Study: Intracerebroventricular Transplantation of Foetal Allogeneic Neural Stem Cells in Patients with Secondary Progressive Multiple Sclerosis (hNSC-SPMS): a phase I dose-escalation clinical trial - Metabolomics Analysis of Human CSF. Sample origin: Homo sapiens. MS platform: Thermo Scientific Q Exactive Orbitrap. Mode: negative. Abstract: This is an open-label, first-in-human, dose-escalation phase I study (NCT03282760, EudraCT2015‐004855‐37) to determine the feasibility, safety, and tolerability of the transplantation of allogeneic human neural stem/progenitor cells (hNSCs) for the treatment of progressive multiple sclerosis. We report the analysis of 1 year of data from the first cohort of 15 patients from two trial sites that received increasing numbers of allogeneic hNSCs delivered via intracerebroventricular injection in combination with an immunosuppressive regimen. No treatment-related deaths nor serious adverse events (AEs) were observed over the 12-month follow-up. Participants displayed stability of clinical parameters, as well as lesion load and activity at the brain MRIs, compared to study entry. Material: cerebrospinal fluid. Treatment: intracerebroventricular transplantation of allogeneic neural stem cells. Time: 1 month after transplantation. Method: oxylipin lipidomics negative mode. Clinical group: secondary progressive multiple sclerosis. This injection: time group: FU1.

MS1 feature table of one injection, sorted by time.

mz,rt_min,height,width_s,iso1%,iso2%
323.0545,2.32,3.3e4,3,-,-
397.9888,2.32,3.2e4,2,-,-
480.0583,2.32,3.0e4,2,-,-
377.0676,2.32,3.0e4,2,-,-
329.0736,2.32,2.9e4,2,-,-
189.9563,2.32,2.7e4,66,-,-
405.1920,2.32,2.7e4,2,-,-
351.0685,2.32,2.5e4,2,-,-
302.0052,2.32,2.4e4,3,-,-
405.0507,2.32,2.2e4,2,-,-
301.0061,2.33,1.2e5,4,-,-
423.9372,2.33,5.0e4,4,-,-
303.1454,2.33,4.5e4,4,-,-
305.0886,2.33,3.1e4,5,-,-
474.0088,2.33,3.1e4,2,-,-
389.9572,2.33,2.9e4,3,-,-
352.9915,2.33,2.9e4,2,-,-
239.0910,2.33,2.9e4,29,-,-
283.1555,2.33,2.6e4,21,-,-
315.0855,2.33,2.2e4,2,-,-
300.0258,2.34,7.1e4,3,-,-
301.0236,2.34,5.9e4,3,-,-
259.0828,2.34,4.8e4,6,-,-
159.9783,2.34,2.9e4,86,-,-
353.0140,2.34,3.2e4,2,-,-
257.1397,2.35,6.4e4,20,-,-
357.9244,2.35,3.5e4,55,-,-
103.9189,2.36,7.3e4,71,-,-
146.9224,2.36,6.6e4,4,-,-
211.1336,2.36,2.8e4,72,-,-
407.2079,2.37,6.6e4,2,-,-
225.9154,2.37,4.5e4,70,-,-
136.8934,2.37,3.1e4,7,-,-
178.9933,2.37,2.1e4,69,-,-
267.9291,2.38,3.7e4,62,-,-
183.9124,2.38,2.8e4,13,-,-
221.8422,2.38,2.2e4,7,-,-
411.1583,2.40,2.1e5,4,24,32
428.0929,2.40,4.3e4,4,-,-
199.8046,2.40,2.2e4,4,-,-
